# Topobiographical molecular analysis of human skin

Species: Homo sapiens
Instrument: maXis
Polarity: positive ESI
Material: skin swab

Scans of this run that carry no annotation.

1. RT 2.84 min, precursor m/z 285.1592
95.085,39 99.044,32 101.063,35 109.098,39 123.041,32 139.070,32 141.091,32 154.056,41 161.102,36 165.129,32 167.110,33 181.044,33 183.097,67 188.983,42 193.077,32 195.102,33 201.097,38 206.113,36 209.081,35 211.094,36 225.097,33 247.138,35 247.247,48 250.148,32 258.068,38 265.133,65 270.133,35 283.150,100

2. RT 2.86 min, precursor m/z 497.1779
97.027,4 110.037,4 117.070,2 123.006,3 133.070,3 138.030,3 140.045,5 153.055,17 154.053,3 155.067,3 181.050,100 182.054,11 183.054,3 199.063,10 200.062,5 225.112,3 229.117,3 267.153,3 279.142,3 325.091,18 326.090,6 337.105,3 337.152,3 343.101,32 344.107,4 347.105,4 464.869,3 495.177,3

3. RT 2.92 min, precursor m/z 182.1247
100.990,2 101.095,1 107.070,14 111.012,1 113.027,2 123.007,2 129.023,1 131.039,1 145.016,3 154.074,4 157.054,1 160.094,2 163.051,1 163.133,100 164.135,15 165.092,1 165.138,1 167.059,1

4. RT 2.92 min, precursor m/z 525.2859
122.036,20 129.030,11 129.069,10 135.080,11 136.909,10 137.060,73 138.063,16 163.075,27 177.090,18 181.056,11 189.086,16 194.098,11 203.105,17 267.149,35 295.129,33 327.157,100 328.164,22 343.109,14 344.094,10 346.172,14 360.173,14 365.138,44 388.084,10 396.120,10 404.179,12 435.184,12 443.183,11 499.313,12

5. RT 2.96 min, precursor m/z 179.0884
100.921,9 101.095,10 101.942,11 102.099,10 103.049,10 107.069,100 118.040,9 121.029,17 125.023,12 126.040,11 128.948,9 131.034,9 134.037,10 134.067,9 145.017,9 145.120,9 147.045,26 148.048,10 154.074,14 159.079,9 161.001,9 161.059,56 163.031,12 163.078,11 163.108,10 163.132,84 164.136,14 177.068,9

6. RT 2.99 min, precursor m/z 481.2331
94.037,9 109.067,8 137.060,100 138.062,9 177.063,8 194.072,8 195.076,9 205.057,8 206.073,9 209.055,9 221.054,13 222.068,9 224.083,7 227.074,7 244.093,8 265.087,13 266.084,10 279.088,7 285.110,30 296.099,8 297.112,36 298.113,21 321.129,8 347.180,7 421.163,35 433.167,23 445.167,10 451.179,8

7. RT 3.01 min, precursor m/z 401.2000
128.062,18 144.056,16 156.057,37 167.070,92 205.083,58 206.088,18 208.053,16 217.086,86 219.078,33 219.101,16 221.056,17 236.083,23 247.095,35 272.152,36 275.073,19 291.104,16 307.097,23 319.102,18 323.129,31 330.108,61 331.118,61 339.120,17 351.123,51 352.126,20 369.135,20 371.148,18 383.147,100 384.152,25

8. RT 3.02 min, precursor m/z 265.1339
115.052,11 117.072,11 119.014,6 128.060,13 131.083,11 145.066,11 155.063,10 161.094,7 161.133,10 172.090,7 173.060,52 174.065,16 187.076,7 190.063,38 191.070,13 203.069,7 205.084,100 206.090,12 209.117,32 217.086,46 218.085,8 231.137,7 235.099,8 247.095,8 249.106,8 249.149,22 263.078,7 263.122,13

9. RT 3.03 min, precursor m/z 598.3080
161.061,11 167.072,11 180.085,12 189.040,16 190.065,24 191.036,15 205.088,23 209.051,17 217.086,16 227.059,33 235.094,18 245.073,25 263.079,12 265.105,69 266.110,16 283.168,12 327.136,12 383.152,12 387.250,11 401.160,26 407.164,16 411.183,12 411.675,11 412.087,11 413.117,12 415.161,100 422.178,14 553.799,12

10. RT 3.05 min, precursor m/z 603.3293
153.020,4 173.061,1 181.049,4 183.035,2 190.023,2 191.038,3 209.049,25 210.053,3 227.059,30 228.063,4 244.908,1 245.070,32 246.071,5 263.079,16 264.081,2 265.139,1 268.084,2 365.130,2 379.137,1 395.084,2 415.164,100 416.165,20 417.168,6 419.151,2 433.175,3 539.264,1 586.271,1 598.009,1

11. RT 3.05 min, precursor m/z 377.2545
97.099,4 101.095,2 107.084,7 120.082,3 125.096,12 135.047,3 135.081,4 135.114,2 143.105,4 171.102,100 172.104,14 179.071,13 183.064,2 186.121,2 189.112,52 190.115,7 194.171,3 211.171,3 212.173,3 213.171,4 257.120,3 277.108,2 298.133,2 305.216,3 312.133,3 331.123,3 337.072,3 359.106,2

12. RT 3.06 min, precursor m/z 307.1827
123.118,32 127.074,33 131.048,32 135.117,33 139.074,41 152.054,37 153.053,40 154.081,49 179.100,32 187.039,40 193.160,60 205.129,33 206.084,35 212.101,33 212.151,33 215.077,35 220.107,37 222.073,41 225.153,35 237.108,32 247.086,62 263.084,32 267.043,38 269.238,33 289.135,32 302.025,37 305.133,100 305.185,33

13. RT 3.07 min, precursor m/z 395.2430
91.944,64 106.050,72 133.065,61 162.070,78 170.082,61 174.075,67 181.040,64 181.082,97 183.125,69 185.110,86 186.088,72 198.075,69 214.119,75 216.049,69 233.080,94 233.120,61 249.057,72 259.081,64 271.140,64 281.194,72 297.056,72 311.171,64 315.179,67 317.127,78 329.186,64 376.191,67 392.432,64 393.188,100

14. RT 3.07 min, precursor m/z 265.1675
91.053,19 108.089,19 111.076,18 115.054,18 116.062,21 121.060,18 141.086,19 145.064,26 147.044,21 147.120,31 173.058,63 174.063,28 175.038,26 187.072,28 190.063,46 197.116,19 203.070,58 205.088,87 207.141,33 209.117,100 215.112,19 217.086,20 227.028,19 231.133,27 249.115,27 249.148,25 256.101,19 263.121,38

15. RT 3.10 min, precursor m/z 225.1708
97.067,5 99.044,5 109.098,5 121.064,6 121.102,9 123.079,5 127.079,4 127.108,5 137.096,17 138.108,3 139.109,4 141.959,4 147.115,5 149.065,3 149.094,11 163.113,5 165.128,5 167.107,6 168.150,3 181.124,4 183.098,4 183.138,3 189.126,15 190.129,4 207.038,3 207.138,100 208.140,20 209.152,9

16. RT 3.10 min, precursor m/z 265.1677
91.052,22 100.014,18 105.075,34 109.071,26 109.099,28 128.065,20 132.035,22 134.069,19 147.084,19 156.099,19 167.104,23 168.114,20 173.096,28 185.115,30 187.077,18 190.061,19 191.005,18 201.096,19 205.092,41 207.136,60 209.117,42 214.055,22 229.134,32 231.090,18 242.134,19 248.136,18 249.147,100 263.130,30

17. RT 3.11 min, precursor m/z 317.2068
99.044,6 105.033,31 106.037,7 107.049,28 108.050,11 133.064,29 137.058,6 141.098,7 147.085,7 149.059,100 150.063,27 159.114,7 163.081,7 171.100,7 176.111,6 183.098,7 187.112,10 199.130,6 219.070,7 224.104,7 232.122,9 236.994,7 237.152,7 279.142,7 283.097,15 283.192,7 285.080,6 306.155,8

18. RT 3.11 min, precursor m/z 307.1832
123.080,44 155.057,50 161.059,46 165.050,52 168.060,48 169.155,44 172.074,58 191.140,58 192.145,46 196.009,52 203.151,46 212.142,44 215.127,54 219.102,50 221.126,58 228.024,52 231.133,52 241.080,54 245.152,50 266.978,46 271.091,44 273.101,44 288.182,50 288.905,44 289.145,75 291.097,96 291.191,52 305.134,100

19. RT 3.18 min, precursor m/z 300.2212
95.085,20 105.071,20 121.071,28 122.040,19 149.097,28 150.099,20 158.090,21 163.895,20 171.097,19 177.091,20 182.071,20 183.138,20 191.107,37 193.072,22 195.169,21 207.096,21 211.078,20 215.059,27 231.081,23 247.241,24 257.066,21 267.118,22 267.165,30 280.160,20 282.178,100 283.163,25 283.184,22 291.130,28

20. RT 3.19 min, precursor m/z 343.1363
99.043,10 105.033,33 106.034,8 107.052,7 122.037,10 133.067,15 137.059,33 138.061,7 153.054,12 163.075,100 164.077,8 171.134,7 172.108,7 181.050,74 182.044,8 199.063,22 233.135,7 294.993,8 295.134,8 301.072,9 301.178,7 311.175,8 325.092,40 326.087,7 327.164,7 328.155,7 341.127,8 341.192,8

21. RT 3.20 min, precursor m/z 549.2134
102.093,8 108.023,7 142.061,7 165.018,7 171.121,7 181.051,25 182.055,13 185.080,14 187.082,8 207.061,9 215.112,7 233.076,8 233.111,8 240.179,7 264.088,8 305.133,10 337.104,100 338.108,43 338.179,8 339.130,7 365.135,10 373.092,7 455.175,7 527.499,7 544.320,7 546.153,25 546.653,23 547.169,7

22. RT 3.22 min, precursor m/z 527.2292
97.064,1 110.034,1 111.043,2 125.059,5 139.038,1 140.047,4 153.055,12 154.062,4 155.068,2 169.050,2 171.063,1 181.049,100 182.053,7 183.057,2 185.081,23 186.083,3 199.060,14 200.064,2 241.069,2 275.092,2 325.091,10 326.095,2 343.101,19 344.104,4

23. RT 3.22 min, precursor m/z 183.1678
95.014,6 95.087,6 97.965,5 110.038,6 115.050,8 119.010,6 119.086,6 123.010,5 125.023,5 125.059,7 135.070,6 139.109,5 140.044,5 141.126,6 153.054,17 155.119,8 156.138,100 157.140,15 158.143,9 163.028,6 166.089,6 167.084,7 168.150,6 169.043,6 171.067,5 173.069,7 181.049,56 181.089,5

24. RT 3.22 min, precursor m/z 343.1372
105.033,78 107.049,13 125.057,11 125.096,11 132.103,8 132.970,12 149.060,28 150.065,10 150.984,21 163.074,100 164.077,18 181.049,74 182.052,15 194.971,11 211.100,14 212.987,11 230.071,14 238.056,26 239.089,8 240.077,8 263.013,13 265.016,42 283.025,40 284.033,10 285.035,10 307.154,11 309.167,10 325.091,28

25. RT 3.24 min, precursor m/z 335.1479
105.037,12 106.034,13 134.095,12 137.063,13 145.053,15 149.062,24 165.986,13 167.066,12 179.001,12 185.110,12 186.075,12 195.097,13 206.088,15 211.118,12 212.093,17 215.023,12 221.105,14 228.093,12 230.068,100 245.119,14 267.077,12 279.157,12 299.150,12 299.189,17 308.106,13 320.108,24 332.654,12 333.228,19

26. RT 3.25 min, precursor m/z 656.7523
129.103,54 141.091,20 177.057,27 181.049,100 185.075,20 193.052,23 199.064,26 218.086,42 220.157,21 233.077,37 309.108,34 325.092,29 325.194,27 343.106,77 351.175,31 359.149,21 420.109,22 420.859,20 452.113,20 490.741,32 504.270,31 504.770,23 529.172,20 541.695,21 544.949,24 579.211,26 581.826,22 612.653,25

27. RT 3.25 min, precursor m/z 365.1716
123.118,51 151.036,82 151.119,47 155.087,53 166.989,51 173.134,47 181.048,82 211.020,53 223.134,51 247.092,55 247.131,55 251.122,61 263.117,51 269.055,59 273.183,49 278.036,49 305.131,53 309.165,100 309.213,63 329.150,49 329.179,51 335.121,51 344.187,63 345.095,49 349.200,69 354.151,55 363.120,49 363.177,98

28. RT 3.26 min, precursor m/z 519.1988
99.044,52 117.068,60 132.099,55 151.044,60 152.047,57 163.038,75 188.114,65 195.080,62 197.012,62 243.115,65 247.162,55 261.089,55 262.063,52 263.139,62 265.110,65 266.936,52 270.094,57 295.078,70 299.160,60 305.133,52 337.102,100 387.070,55 410.099,70 412.171,65 457.182,55 468.137,57 498.531,75 517.241,80

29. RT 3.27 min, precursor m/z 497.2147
108.021,5 115.052,5 125.059,8 127.037,6 135.043,5 141.065,6 145.048,8 151.039,100 152.041,14 153.055,11 154.061,12 169.050,31 184.076,12 185.079,59 186.083,9 233.071,6 234.074,5 253.078,11 262.140,5 275.095,7 289.143,19 290.141,6 295.077,18 313.092,44 314.094,12 337.101,34 338.107,8 479.193,6

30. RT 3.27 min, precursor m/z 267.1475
97.030,22 108.078,26 119.082,24 127.115,28 131.052,24 137.095,23 140.105,28 141.091,23 144.962,22 149.133,36 165.088,28 171.105,26 182.133,27 191.104,30 191.123,23 207.136,29 211.023,28 212.090,24 230.082,31 231.142,43 244.056,27 245.047,46 246.045,23 248.127,23 249.107,34 249.149,62 251.051,24 265.140,100

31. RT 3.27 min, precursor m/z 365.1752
91.051,43 93.072,55 121.040,49 123.094,47 125.058,42 135.089,57 151.074,45 167.066,77 169.108,43 185.086,42 195.099,45 197.154,42 204.130,43 238.091,42 244.102,49 249.152,42 251.123,83 265.130,51 267.156,55 279.152,62 286.080,42 290.062,42 293.210,45 306.127,43 309.171,62 313.106,42 347.218,47 363.179,100

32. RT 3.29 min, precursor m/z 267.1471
91.055,19 110.047,15 113.096,15 123.083,16 137.058,16 149.058,16 164.076,15 165.091,18 169.070,18 174.067,15 181.072,18 184.081,18 185.081,15 191.105,23 193.064,22 209.121,18 224.122,19 226.103,16 227.031,23 245.048,23 247.130,24 249.148,47 251.165,23 252.060,18 258.093,17 265.104,23 265.140,100 265.201,16

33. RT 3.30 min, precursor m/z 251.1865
107.082,40 119.084,20 125.097,18 135.084,36 142.080,19 149.097,18 157.062,21 157.103,19 158.061,25 159.117,25 160.991,18 165.065,22 166.132,18 193.116,19 195.836,23 197.138,21 199.074,18 204.173,26 209.075,21 211.096,22 215.054,18 217.078,19 232.080,19 233.155,19 235.125,21 247.094,19 249.106,34 249.144,100

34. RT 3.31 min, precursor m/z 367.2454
105.073,5 123.045,5 131.050,5 137.101,5 145.103,5 163.079,5 165.017,6 167.100,5 181.019,5 189.134,6 199.880,5 205.080,5 207.101,5 210.107,5 243.096,13 247.150,5 249.136,5 251.124,37 273.144,5 289.172,7 293.139,11 308.162,8 309.172,7 348.179,5 350.191,5 350.225,7 365.137,100 365.190,23

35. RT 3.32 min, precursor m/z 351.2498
103.053,28 107.087,27 110.070,27 129.036,32 168.034,28 183.103,29 197.087,31 206.938,28 223.135,28 232.125,28 235.091,29 237.144,28 240.090,37 245.085,33 253.137,35 257.187,33 261.066,28 279.161,28 285.102,31 291.116,28 315.069,32 320.186,32 332.194,32 333.176,47 333.205,33 333.242,29 349.161,100 349.198,64

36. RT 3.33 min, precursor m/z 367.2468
153.056,5 165.088,5 179.068,5 180.081,5 181.091,5 183.100,5 183.157,5 185.118,7 188.985,5 207.061,5 222.100,5 231.066,5 235.186,6 249.120,5 251.125,46 252.128,6 255.084,5 259.126,5 282.089,6 282.139,5 291.155,5 293.136,6 309.170,31 310.133,5 310.176,6 349.211,5 365.135,100 365.192,29

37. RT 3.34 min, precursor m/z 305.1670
111.044,64 121.065,64 130.078,73 131.052,64 135.077,79 137.091,64 153.092,79 161.092,79 163.072,70 166.079,67 167.118,61 168.992,64 173.097,100 175.115,64 185.086,67 192.983,67 201.054,70 203.098,73 204.150,70 207.103,67 225.115,70 233.193,70 236.175,67 251.164,70 265.101,64 285.180,64 287.162,67 295.195,64

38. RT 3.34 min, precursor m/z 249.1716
109.033,53 109.102,67 127.106,56 129.066,58 131.052,64 131.082,64 133.061,72 147.118,72 149.102,56 156.094,58 158.070,56 159.117,64 163.051,53 163.109,53 171.076,100 173.066,69 181.094,67 189.087,58 195.130,56 199.080,64 207.064,72 215.150,64 219.096,89 231.045,56 231.083,78 241.114,72 244.084,69 247.089,61

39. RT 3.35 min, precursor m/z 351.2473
107.084,35 111.086,31 114.099,28 123.087,29 136.082,31 151.097,32 155.039,33 156.111,50 171.102,28 181.086,29 204.111,28 205.058,36 209.129,31 226.076,29 235.096,100 253.058,35 259.209,31 263.168,31 267.170,29 275.166,29 277.109,29 293.137,36 306.183,29 309.084,31 311.041,29 314.078,38 349.157,72 349.195,96

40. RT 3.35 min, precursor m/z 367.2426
91.057,5 98.120,4 109.104,4 111.044,5 120.086,4 123.057,4 165.997,4 180.989,4 183.095,4 195.105,5 195.150,4 204.042,4 223.113,5 247.136,4 249.098,5 251.124,18 252.135,4 257.187,5 263.072,4 296.162,5 303.212,5 309.165,14 332.183,4 351.146,4 360.326,4 365.135,100 365.193,20 365.238,6

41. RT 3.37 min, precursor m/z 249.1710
116.960,79 143.058,82 145.099,62 148.084,74 157.064,65 169.077,62 169.124,74 173.046,62 177.092,65 180.057,59 181.045,100 181.080,65 184.076,71 186.982,71 189.092,76 189.993,62 191.069,85 195.992,65 200.088,59 203.095,65 205.057,76 207.061,65 210.079,59 221.111,62 229.082,68 231.095,71 231.143,68 247.100,65

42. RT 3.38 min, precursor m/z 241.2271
123.116,62 125.074,31 139.075,29 140.144,29 143.104,48 149.136,33 152.054,29 155.040,48 163.074,100 170.040,30 173.050,48 181.120,31 182.966,28 183.106,29 183.133,43 191.060,45 193.080,28 200.090,31 206.125,30 207.146,45 208.118,30 209.089,30 209.152,58 223.131,71 224.069,29 225.149,38 228.096,34 239.124,70

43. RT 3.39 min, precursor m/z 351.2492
95.048,43 106.001,34 115.078,38 121.066,34 126.130,40 127.074,37 140.051,37 153.051,38 173.059,44 191.059,40 195.119,34 205.078,38 207.101,34 209.073,56 213.174,35 224.095,40 235.096,76 249.123,47 258.077,40 264.079,37 271.097,43 277.103,47 279.118,35 281.094,37 293.140,100 303.153,35 307.143,81 349.196,87

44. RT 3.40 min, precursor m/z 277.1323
119.095,40 128.117,32 135.075,27 139.105,28 143.068,29 145.108,31 152.950,31 160.986,27 163.038,48 163.073,44 163.165,41 178.068,33 187.082,33 193.155,31 199.105,28 200.091,31 215.095,33 217.021,35 218.120,32 219.135,49 221.747,32 243.162,31 245.107,37 248.042,29 261.095,31 261.140,45 262.141,100 267.069,32

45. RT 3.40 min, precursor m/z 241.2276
95.083,35 99.044,47 105.033,56 107.049,30 123.118,82 135.080,32 141.091,40 163.073,84 164.082,30 169.103,32 176.098,38 177.126,31 178.064,55 181.086,31 191.060,43 192.073,34 193.127,30 197.096,38 198.077,36 201.111,100 201.137,31 207.138,52 211.080,31 222.150,57 223.133,39 230.136,32 239.127,61 239.165,53

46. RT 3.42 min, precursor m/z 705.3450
110.036,5 119.086,7 121.099,4 137.060,6 140.045,11 163.073,7 177.088,7 181.050,100 182.051,7 183.055,7 188.106,5 199.058,11 201.062,6 219.101,8 233.138,5 238.104,5 296.133,6 325.093,5 343.102,48 344.108,7 345.103,6 345.165,5 365.134,22 365.182,5 366.142,12 381.220,5 389.177,5 664.764,5

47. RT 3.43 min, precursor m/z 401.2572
101.057,10 105.036,4 107.086,3 111.044,10 129.054,10 141.020,3 151.039,4 179.047,3 180.981,3 183.104,5 191.085,3 193.022,3 197.118,3 201.112,100 202.117,15 203.116,4 218.082,3 221.116,4 237.108,4 249.110,7 253.077,3 267.162,3 299.133,3 301.122,3 324.169,3 363.246,4 373.157,5 399.155,3

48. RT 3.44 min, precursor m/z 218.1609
101.060,6 105.032,5 111.043,19 119.077,5 123.114,6 129.054,33 137.095,5 142.096,5 146.061,7 147.069,7 155.107,6 157.084,6 158.015,5 161.882,6 165.024,5 174.064,5 183.100,11 185.010,5 185.124,5 187.074,6 188.071,6 195.066,7 196.073,5 197.023,5 201.112,100 202.115,18 203.127,7 216.028,5

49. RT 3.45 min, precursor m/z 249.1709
121.106,61 130.050,39 131.052,41 133.095,41 137.097,43 153.088,100 157.059,39 163.071,49 173.066,37 175.031,37 177.062,49 183.012,41 186.034,41 190.064,41 197.073,47 202.067,45 206.115,37 208.147,41 210.065,47 214.104,43 220.077,59 220.102,45 241.080,37 247.128,35

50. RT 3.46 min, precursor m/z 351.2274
95.079,25 107.087,26 112.021,25 129.032,28 129.086,24 135.123,27 139.039,24 151.094,41 154.123,46 155.129,29 157.044,35 167.072,28 170.056,39 171.065,100 172.058,25 173.132,25 181.053,29 181.122,25 185.117,26 225.112,47 235.158,25 239.068,30 253.105,37 272.126,24 293.053,25 322.124,24 349.157,36 349.198,60

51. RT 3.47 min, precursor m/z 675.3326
137.058,17 145.027,7 151.040,100 152.045,16 153.042,7 163.075,13 169.051,8 181.047,12 182.050,8 203.120,11 209.089,7 284.223,7 295.082,11 295.135,10 313.092,53 314.095,9 321.175,10 326.076,7 328.158,8 333.171,8 335.182,8 337.105,31 351.152,7 363.179,7 365.134,53 366.142,10 657.250,9 672.399,7
